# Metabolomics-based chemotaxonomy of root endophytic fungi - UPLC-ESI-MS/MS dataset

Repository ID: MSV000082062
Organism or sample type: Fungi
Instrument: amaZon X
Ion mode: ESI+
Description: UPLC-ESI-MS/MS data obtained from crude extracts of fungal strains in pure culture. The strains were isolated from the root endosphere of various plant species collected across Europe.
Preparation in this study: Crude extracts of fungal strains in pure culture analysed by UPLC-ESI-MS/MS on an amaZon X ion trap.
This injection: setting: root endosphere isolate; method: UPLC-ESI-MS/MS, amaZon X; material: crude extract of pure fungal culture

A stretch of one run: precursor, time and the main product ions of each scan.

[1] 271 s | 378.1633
251.225|37.4
252.102|17.8
255.949|18.0
257.028|18.0
322.046|31.7
341.236|20.6
342.123|28.8
349.993|31.8
350.942|24.8
358.022|26.0
359.118|100.0
359.977|53.0
360.216|19.6
361.102|51.9

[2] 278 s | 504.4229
415.088|9.4
445.120|13.0
459.187|23.9
460.039|16.2
467.098|20.7
469.196|17.0
470.259|12.3
476.081|10.7
485.078|24.6
485.952|16.0
486.188|27.8
487.184|100.0
488.149|22.6
495.032|10.7

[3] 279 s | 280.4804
138.020|9.6
140.078|13.7
154.063|11.2
173.150|9.9
180.039|100.0
182.026|16.1
235.068|12.7
236.925|10.1
243.103|10.2
245.197|13.6
261.135|72.9
262.128|42.5
263.067|22.3
264.172|36.9

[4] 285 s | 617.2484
319.033|20.6
320.125|44.3
363.996|27.5
464.085|28.9
466.019|49.0
553.031|33.9
555.111|27.7
557.991|23.0
580.130|20.8
580.944|23.2
598.049|60.4
599.096|100.0
600.071|77.2
607.036|24.3

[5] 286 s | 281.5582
100.132|12.6
128.168|25.7
140.126|9.6
153.131|54.1
155.151|42.2
180.079|27.8
181.094|27.9
182.062|8.2
226.105|14.0
245.161|9.0
262.095|11.2
263.126|24.6
264.170|100.0
265.133|17.5

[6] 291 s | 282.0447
100.069|9.4
128.142|21.0
137.145|33.9
138.160|6.8
140.120|17.7
153.134|13.4
155.169|33.2
180.061|22.4
181.111|29.1
226.096|15.8
262.188|9.0
263.113|8.5
264.175|100.0
265.184|19.7

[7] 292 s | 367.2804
193.946|4.4
294.095|4.2
296.010|4.0
320.079|6.5
321.105|4.2
329.996|4.4
331.172|3.9
339.910|10.3
347.662|5.0
348.130|31.2
349.117|100.0
350.130|18.3
351.114|4.2
356.990|5.0

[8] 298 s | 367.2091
265.101|3.9
291.212|3.8
294.057|3.9
295.175|5.3
303.275|5.3
321.045|3.8
323.118|5.3
329.161|12.9
330.151|5.8
331.231|8.9
347.148|29.7
348.119|28.9
349.147|100.0
350.124|17.1

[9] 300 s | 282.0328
128.130|27.9
137.119|28.7
140.138|33.2
153.138|26.0
154.084|46.9
155.129|25.5
179.100|58.4
180.076|100.0
181.099|32.3
247.200|29.4
262.136|38.3
263.166|75.0
264.164|66.7
265.166|62.5

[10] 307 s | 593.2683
187.195|19.8
233.244|33.2
279.107|75.0
297.089|100.0
343.105|54.3
432.301|21.6
489.429|27.6
521.177|21.5
528.065|24.7
548.304|21.1
556.209|20.8
574.082|28.6
575.011|49.7
576.003|37.8

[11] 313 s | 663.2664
322.213|17.2
343.136|100.0
344.068|14.7
367.141|16.1
551.279|42.1
599.071|15.3
607.284|71.6
608.256|22.8
626.105|21.2
628.057|19.9
643.209|44.6
644.151|88.0
645.173|50.3
646.093|90.6

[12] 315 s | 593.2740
432.242|29.1
479.835|14.6
518.072|20.4
530.106|26.2
531.103|30.2
547.059|23.1
548.072|17.6
556.149|15.6
557.161|35.1
574.207|70.5
575.071|76.6
575.299|21.5
576.124|100.0
577.072|18.1

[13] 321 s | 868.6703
414.333|39.9
414.496|5.8
415.322|31.5
416.405|4.6
722.390|84.8
723.016|4.9
723.389|100.0
723.760|5.7
724.414|45.1

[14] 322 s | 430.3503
172.016|21.8
191.141|60.3
217.174|28.4
241.116|80.0
258.201|20.5
259.137|100.0
260.109|20.2
277.123|27.7
350.197|68.1
384.153|23.2
394.152|48.4
402.140|24.8
412.166|86.9
413.125|29.6

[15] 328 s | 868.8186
414.329|37.5
415.358|23.0
416.326|12.6
421.318|10.7
468.145|18.5
472.145|11.1
722.428|75.9
723.370|100.0
724.386|44.7
802.254|9.8
848.168|13.1
849.245|26.5
850.382|22.7
866.486|23.8

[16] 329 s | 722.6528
414.282|53.0
414.971|14.7
415.300|19.8
576.286|100.0
577.325|56.4
578.318|17.7
677.121|17.0
685.188|14.8
703.110|24.1
703.429|29.7
703.998|21.4
704.263|43.4
705.197|42.3
705.971|14.2

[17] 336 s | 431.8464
172.022|32.1
201.121|60.6
202.167|14.7
243.080|13.4
249.112|15.9
378.093|12.2
394.283|15.6
396.171|42.0
397.206|15.0
412.237|24.1
413.218|16.8
414.212|50.7
415.120|18.7
430.319|100.0

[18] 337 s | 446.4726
249.117|19.6
273.150|22.6
275.152|20.2
291.131|71.3
392.154|32.3
394.323|21.7
409.245|13.2
410.210|46.3
411.287|24.9
412.275|37.2
427.307|56.8
428.232|100.0
429.272|78.2
430.286|58.1

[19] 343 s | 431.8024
172.090|18.2
191.128|31.4
201.142|32.0
217.161|34.4
259.139|64.6
260.199|16.6
277.107|30.3
384.173|14.8
394.165|100.0
395.183|37.5
396.248|17.3
412.173|92.7
413.198|38.7
414.143|35.9

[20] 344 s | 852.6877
398.341|26.7
399.226|9.8
468.120|9.0
470.047|12.7
513.217|19.5
706.405|67.1
707.357|100.0
708.388|66.0
814.236|11.4
815.168|8.6
832.162|15.7
833.100|19.8
834.301|24.6
835.153|16.2

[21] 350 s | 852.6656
403.144|33.3
452.175|49.9
529.281|36.0
531.191|23.1
706.389|45.4
707.404|58.9
708.389|33.7
814.286|38.7
815.220|40.6
832.207|70.7
832.385|29.4
833.220|100.0
834.245|79.6
835.263|46.1

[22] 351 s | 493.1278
219.128|60.7
299.176|14.4
329.185|19.3
347.158|38.9
365.210|22.8
437.281|14.7
439.228|23.4
455.245|44.1
456.246|18.8
457.230|48.2
473.253|100.0
474.241|50.8
475.261|64.7
476.206|37.9

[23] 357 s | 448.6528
259.127|7.8
368.112|3.0
384.226|3.3
386.184|3.1
388.172|3.3
396.192|10.3
411.236|3.4
412.152|10.2
413.173|8.0
414.182|23.4
429.262|16.5
430.186|60.9
431.205|18.6
432.178|100.0

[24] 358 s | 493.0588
191.117|16.5
219.134|36.7
237.145|22.5
329.174|18.4
347.163|42.7
365.176|22.4
437.175|23.5
455.242|49.4
456.272|20.9
457.211|29.0
473.243|100.0
474.224|60.2
475.214|53.4
476.194|24.1

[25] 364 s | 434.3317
227.226|10.6
245.177|11.6
271.178|15.2
278.155|9.5
338.192|6.2
352.222|5.7
370.223|27.0
371.228|7.9
380.212|17.6
388.215|8.8
398.214|91.7
399.197|31.1
416.199|100.0
417.191|24.4

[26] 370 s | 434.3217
201.145|4.0
245.221|5.3
271.165|6.6
278.144|6.1
352.151|4.6
370.218|16.6
371.221|4.9
380.227|8.5
388.262|5.4
398.171|56.0
399.191|16.4
415.303|3.9
416.204|100.0
417.178|27.1

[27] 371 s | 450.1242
259.156|3.7
396.217|4.0
412.137|5.5
414.183|14.6
415.235|3.1
430.197|19.9
431.184|9.3
432.180|100.0
433.181|28.7

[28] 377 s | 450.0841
412.225|3.3
414.171|8.0
430.238|12.9
431.218|7.4
432.199|100.0
433.164|27.0

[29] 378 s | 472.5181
299.141|11.1
301.116|10.4
303.182|7.2
319.187|100.0
320.178|17.4
321.171|13.5
425.222|7.6
435.238|10.6
437.231|22.9
438.192|10.3
453.221|25.4
454.151|53.2
455.212|55.5
456.216|25.8

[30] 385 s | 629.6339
558.347|12.3
559.331|4.6
576.340|33.7
577.336|11.6
593.405|16.4
594.345|52.4
595.356|20.3
611.363|100.0
612.292|60.7
612.901|3.2
613.277|11.8

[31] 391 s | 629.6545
558.304|7.1
576.325|23.0
577.359|12.1
592.291|3.3
593.365|10.8
594.325|41.0
595.313|15.8
610.337|5.6
611.364|100.0
612.299|62.4
613.331|15.2

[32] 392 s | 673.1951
592.364|9.8
600.439|11.7
617.474|11.7
618.415|38.8
619.444|19.5
620.420|7.1
635.425|45.7
636.393|52.2
637.410|18.3
638.396|11.3
653.423|100.0
654.369|61.6
655.377|44.4
656.408|17.8

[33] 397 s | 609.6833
237.116|5.5
265.146|5.6
283.266|7.8
300.143|6.9
301.165|9.7
319.166|5.6
336.167|100.0
337.160|19.3
556.260|6.4
573.281|7.2
574.242|10.5
591.317|46.7
592.269|21.1
593.249|6.7

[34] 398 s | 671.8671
600.350|10.4
617.441|14.0
618.349|36.9
619.354|18.1
620.446|7.2
634.390|9.4
635.385|34.3
636.362|48.5
637.361|17.9
638.377|7.6
652.454|15.7
653.391|100.0
654.378|67.9
655.349|32.8

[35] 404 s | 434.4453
227.175|7.2
245.144|10.3
271.169|9.2
352.221|10.3
370.212|30.8
371.240|7.1
380.198|20.1
388.165|7.1
398.193|81.7
399.159|19.3
415.026|6.4
415.239|6.7
416.188|100.0
417.150|26.1

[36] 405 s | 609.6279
333.079|43.9
335.041|19.4
336.184|52.9
337.152|19.4
536.112|25.5
554.365|20.3
572.336|58.3
573.239|59.4
574.295|31.3
575.143|15.0
590.343|68.5
591.264|100.0
592.321|55.6
593.171|99.0

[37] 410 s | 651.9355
360.271|41.6
361.219|13.9
378.242|90.7
379.297|21.6
380.283|38.2
600.352|36.2
616.404|16.3
617.443|25.5
618.359|58.2
632.378|10.3
633.356|58.7
634.355|35.4
635.356|100.0
636.377|43.9

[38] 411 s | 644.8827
572.377|9.1
590.302|23.0
591.320|10.5
592.297|6.1
607.364|9.3
608.331|49.0
609.304|13.7
610.321|5.0
625.390|100.0
626.350|54.3
627.347|19.6
628.248|8.1

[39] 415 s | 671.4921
600.351|6.1
601.375|3.8
617.388|4.0
618.344|23.8
618.486|3.4
619.379|12.0
635.419|21.3
636.383|58.8
637.323|21.4
651.425|4.7
652.429|6.7
653.383|100.0
654.369|47.0
655.362|6.9

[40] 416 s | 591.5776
405.110|4.5
444.204|5.6
461.204|8.6
478.240|15.2
546.245|11.2
547.218|5.9
556.248|15.1
556.421|5.6
557.233|16.6
563.333|10.4
573.285|33.3
574.253|100.0
575.278|32.1
576.353|5.4

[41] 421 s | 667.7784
342.178|7.4
360.250|51.4
361.255|13.0
378.234|100.0
379.234|25.7
380.260|6.1
395.280|6.0
613.337|8.2
614.286|6.6
631.389|15.2
632.351|12.0
649.344|59.5
650.425|28.8
651.419|6.4

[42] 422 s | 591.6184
444.162|5.5
450.244|6.5
461.203|7.1
478.251|11.3
546.249|7.2
547.353|10.0
554.292|6.5
556.299|23.0
557.271|12.7
572.243|12.8
573.281|55.5
574.241|100.0
575.207|35.6
576.253|8.1

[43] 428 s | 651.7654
325.234|6.6
342.198|4.1
343.131|5.5
360.189|3.6
378.246|100.0
379.230|15.7
580.422|4.7
598.229|5.7
599.325|3.2
615.282|4.9
616.325|11.9
633.316|25.3
634.305|15.4
635.325|7.2

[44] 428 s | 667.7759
325.150|7.6
360.229|15.6
378.244|100.0
379.235|25.0
380.234|16.5
631.349|14.7
632.360|16.6
633.373|10.7
634.337|10.3
648.165|22.3
649.341|86.9
650.368|31.7
651.301|25.1
652.371|12.4

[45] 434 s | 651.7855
325.214|8.2
342.239|6.3
360.251|6.1
378.233|100.0
379.212|14.8
380.246|6.9
614.296|5.5
615.327|9.4
616.340|21.4
617.376|7.3
632.291|17.8
633.340|46.4
634.343|45.7
635.273|15.6

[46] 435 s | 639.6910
279.231|4.8
297.148|11.0
314.227|8.8
315.197|9.9
332.163|4.9
350.207|100.0
351.196|21.4
585.318|4.2
586.355|4.1
603.244|7.5
604.282|10.9
621.320|36.7
622.319|19.5
623.294|5.2

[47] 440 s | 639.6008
315.175|9.0
350.205|100.0
351.233|25.2
364.253|20.8
585.307|9.7
586.281|13.3
603.336|16.3
604.273|27.6
605.305|11.0
619.386|17.7
620.350|26.1
621.286|60.6
622.302|51.3
623.285|16.7

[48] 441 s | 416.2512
227.194|5.2
245.187|8.2
263.171|6.6
271.131|5.3
338.194|17.3
339.203|4.9
370.205|6.6
380.221|27.6
381.209|6.8
398.184|100.0
399.178|23.4

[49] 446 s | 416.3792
227.185|4.6
245.169|5.2
263.183|5.3
270.114|3.5
271.177|5.8
338.170|12.9
370.183|11.6
380.205|24.9
381.208|7.5
388.223|5.0
397.155|9.2
398.173|100.0
399.151|19.4

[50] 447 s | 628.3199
538.296|3.2
556.323|8.2
572.337|9.6
573.345|10.4
574.320|16.1
575.293|6.3
590.316|16.8
591.328|33.4
592.286|36.5
593.386|13.2
608.390|33.4
609.342|94.1
610.316|100.0
611.302|22.4

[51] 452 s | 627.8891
554.299|5.0
572.332|16.6
573.297|5.4
574.290|4.3
590.365|35.2
591.328|19.0
592.359|8.0
608.339|100.0
609.281|29.7
610.337|14.4
611.333|5.3

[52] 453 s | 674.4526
357.154|10.6
359.172|7.3
401.201|15.2
402.206|6.4
403.265|8.5
446.203|5.1
616.306|9.9
630.302|100.0
631.324|30.6
632.312|5.6
638.378|5.7
644.350|8.4
655.371|18.8
656.336|12.4

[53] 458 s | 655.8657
600.309|3.3
601.415|4.3
602.396|21.6
603.400|6.6
618.406|18.8
619.391|31.5
620.377|60.5
621.434|24.1
636.419|52.8
637.358|100.0
638.352|44.6
639.402|14.0

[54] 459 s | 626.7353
554.318|3.1
572.277|10.3
573.316|6.6
590.276|39.5
591.269|14.2
592.206|3.3
607.266|4.8
608.279|100.0
609.249|37.2
610.283|7.5

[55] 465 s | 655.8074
602.390|20.8
603.383|8.8
618.377|4.8
619.450|20.9
620.420|69.8
621.414|29.9
622.365|3.9
636.398|12.3
637.397|100.0
638.334|50.3
639.391|9.4

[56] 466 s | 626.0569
570.310|10.4
571.338|7.6
588.328|40.7
589.289|16.2
590.363|7.2
606.358|100.0
607.308|46.1
608.291|19.2
609.350|3.5

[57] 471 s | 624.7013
350.242|7.0
570.305|11.9
571.325|7.0
572.324|3.7
587.343|5.6
588.333|44.2
589.264|14.7
590.305|7.3
605.352|25.3
606.300|100.0
607.276|40.4
608.273|12.4

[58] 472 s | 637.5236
327.272|10.1
328.250|6.3
345.237|6.3
362.291|100.0
363.237|31.9
364.258|25.9
599.387|9.2
600.351|12.4
601.367|11.1
602.339|7.0
617.388|38.8
618.342|28.4
619.380|22.7
620.357|12.8

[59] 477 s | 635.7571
309.247|5.5
327.224|7.7
345.217|6.2
362.249|100.0
363.256|31.2
581.382|3.8
582.398|6.1
598.332|11.4
599.352|11.6
600.321|8.3
616.364|44.7
617.344|45.0
618.298|26.2
619.319|11.7

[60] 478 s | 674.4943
385.164|10.1
386.209|12.3
401.191|54.6
402.238|25.4
403.253|17.9
419.254|9.1
446.280|17.4
644.344|28.9
645.380|100.0
646.380|45.6
654.323|17.0
655.352|15.0
656.402|14.4
657.348|16.6

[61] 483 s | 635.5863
237.147|5.1
327.219|6.4
344.225|7.3
345.195|5.5
362.226|100.0
363.223|25.0
599.469|4.3
600.278|7.2
601.283|6.2
616.351|11.2
617.326|34.7
618.360|27.0
619.358|12.5
620.331|3.6

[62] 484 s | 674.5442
386.264|20.1
401.225|20.2
402.254|23.0
403.259|12.5
419.273|8.7
630.316|10.3
638.325|14.2
644.378|11.2
645.354|100.0
646.357|34.7
655.331|19.0
656.335|23.4
657.322|24.3
658.332|8.8

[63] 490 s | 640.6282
228.259|10.0
586.283|10.9
587.318|5.8
602.387|7.0
603.350|10.7
604.309|42.0
605.277|14.1
606.336|7.0
620.343|12.2
621.348|37.4
622.315|100.0
623.299|41.7
624.376|8.4

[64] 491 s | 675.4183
401.185|45.7
402.203|66.7
546.259|46.5
638.343|31.4
643.337|28.7
644.391|30.4
645.344|100.0
646.365|44.8
647.388|58.0
655.352|66.4
656.327|60.9
657.308|64.9
658.310|50.1
673.307|96.7

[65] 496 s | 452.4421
416.211|21.0
417.181|7.3
434.179|100.0
435.154|24.7

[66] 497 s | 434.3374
144.082|22.0
242.154|6.2
245.209|9.7
263.190|74.6
264.168|15.4
313.102|3.0
331.174|5.1
374.238|6.2
388.195|14.2
389.293|3.6
398.216|8.9
406.169|3.1
416.190|100.0
417.153|28.7

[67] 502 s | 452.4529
416.212|22.7
417.191|6.4
434.193|100.0
435.166|21.1

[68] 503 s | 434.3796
144.081|17.6
242.160|3.7
245.167|10.8
263.177|62.3
264.188|15.7
331.159|3.6
374.258|3.6
388.169|9.5
389.233|4.6
398.187|10.5
415.261|6.4
416.190|100.0
417.119|25.1
418.190|5.4

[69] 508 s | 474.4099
345.171|100.0
346.147|23.4
389.139|16.4
390.106|4.5
430.220|70.0
431.210|19.5
432.203|3.2

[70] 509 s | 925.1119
345.181|10.1
430.235|8.5
472.152|4.8
474.206|100.0
886.250|3.4
904.285|20.3
905.310|10.6
906.273|6.3

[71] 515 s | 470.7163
162.059|23.2
245.174|7.4
263.187|27.6
313.175|15.0
367.168|9.8
416.213|37.0
417.193|9.0
434.178|94.4
435.171|29.8
436.174|35.7
451.398|11.3
452.116|100.0
453.128|27.5
454.132|23.0

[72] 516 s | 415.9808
119.107|26.8
172.044|12.1
201.251|12.0
227.164|13.9
243.177|12.1
271.100|11.5
279.136|12.9
285.189|14.7
313.092|54.3
378.150|16.8
380.148|16.6
396.247|23.0
398.155|100.0
399.180|25.9

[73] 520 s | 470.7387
162.036|28.1
245.177|6.4
263.191|25.7
313.140|9.8
398.225|10.8
416.239|41.3
417.247|6.3
434.155|72.3
435.167|32.4
436.190|34.3
452.123|100.0
452.786|7.9
453.147|18.2
454.115|23.1

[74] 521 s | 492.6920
363.153|100.0
364.156|22.0
365.134|42.2
407.109|61.7
408.078|14.2
409.106|22.5

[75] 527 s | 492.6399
347.160|3.7
363.145|85.1
364.133|21.1
365.129|33.1
389.127|3.2
407.127|100.0
408.126|21.7
409.108|29.6
474.153|3.9

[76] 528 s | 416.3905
119.126|5.6
227.156|11.9
245.113|7.6
271.122|7.6
272.144|9.8
295.075|5.8
313.146|10.9
338.190|8.5
352.211|7.2
370.149|7.1
380.159|35.4
381.223|5.9
398.175|100.0
399.162|18.5

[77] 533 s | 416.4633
172.076|6.9
227.180|24.0
230.046|7.3
245.177|13.1
272.116|9.3
338.212|5.9
352.154|11.1
356.213|8.1
362.165|10.1
370.210|6.6
380.190|31.4
381.159|6.8
398.189|100.0
399.179|26.2

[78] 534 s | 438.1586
193.983|13.3
230.146|6.0
287.113|30.1
329.122|10.7
358.149|5.5
372.187|9.8
394.189|52.9
395.164|14.7
400.191|26.9
401.099|8.2
418.156|100.0
419.214|29.3
420.108|8.3
421.214|11.5

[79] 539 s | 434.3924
230.120|3.8
265.216|6.5
273.162|3.6
288.142|10.3
291.163|4.6
370.215|20.4
371.211|4.5
380.209|5.4
388.214|6.6
398.195|37.0
399.215|10.9
415.200|8.2
416.197|100.0
417.231|21.5

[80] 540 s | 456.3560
285.152|27.5
287.167|10.9
303.148|100.0
304.199|12.9
312.121|8.0
373.169|8.5
387.132|10.6
422.171|27.1
426.216|17.9
428.181|24.1
429.180|13.6
438.165|72.5
439.179|24.7
440.172|46.6

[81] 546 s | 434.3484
291.177|4.8
313.188|4.4
331.171|22.2
332.186|4.8
374.247|7.2
388.271|4.2
398.192|41.5
399.188|12.5
414.265|5.8
416.210|100.0
417.187|25.7

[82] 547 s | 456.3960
309.193|23.5
313.208|14.2
327.226|55.0
343.179|55.1
353.140|100.0
354.147|18.5
355.202|12.0
370.146|13.0
371.177|24.6
373.177|22.0
384.231|21.7
412.209|41.3
413.223|11.8
428.191|41.2

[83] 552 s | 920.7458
340.021|33.9
341.050|6.5
486.179|7.2
488.143|18.4
612.092|49.3
613.118|14.1
628.183|5.3
630.104|100.0
631.082|34.9
653.178|7.3
856.342|4.5
885.275|4.3
902.307|22.6
903.250|18.2

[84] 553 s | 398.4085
145.139|4.5
159.116|4.0
185.097|5.3
187.058|6.0
227.157|6.8
255.163|10.5
267.216|6.7
288.123|100.0
289.075|17.0
290.143|21.2
295.104|16.8
370.120|6.0
380.215|8.2

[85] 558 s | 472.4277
343.176|14.8
344.166|4.0
387.134|100.0
388.112|20.5

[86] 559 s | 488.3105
198.097|3.1
343.143|100.0
344.166|20.6
371.138|18.7
372.123|5.0
402.177|12.0
403.069|13.6
444.199|34.5
445.249|7.6
456.147|4.1
470.179|4.5

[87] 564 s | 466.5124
416.199|41.3
417.187|13.5
430.224|19.6
431.250|5.9
434.181|12.7
435.185|3.0
448.226|100.0
449.181|21.0

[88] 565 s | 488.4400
198.035|8.8
343.152|93.5
344.173|23.5
371.145|25.0
372.131|5.3
402.160|21.5
403.181|6.8
444.229|100.0
445.245|23.4
456.163|5.6

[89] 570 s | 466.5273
416.198|50.6
417.191|16.6
430.226|25.3
431.179|8.3
434.179|14.9
435.171|5.8
448.210|100.0
449.219|27.3

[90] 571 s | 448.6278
245.242|3.0
331.183|4.7
388.217|6.7
404.219|3.2
414.227|12.6
416.184|100.0
417.185|26.5
418.238|4.2
430.225|34.0
431.199|11.2
432.175|26.9

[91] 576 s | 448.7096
329.167|5.9
386.148|4.1
388.207|6.4
398.187|5.1
399.248|3.7
404.198|7.7
414.209|34.9
416.188|100.0
417.201|25.1
418.200|4.2
429.236|6.9
430.208|35.7
431.220|18.6
432.178|57.2
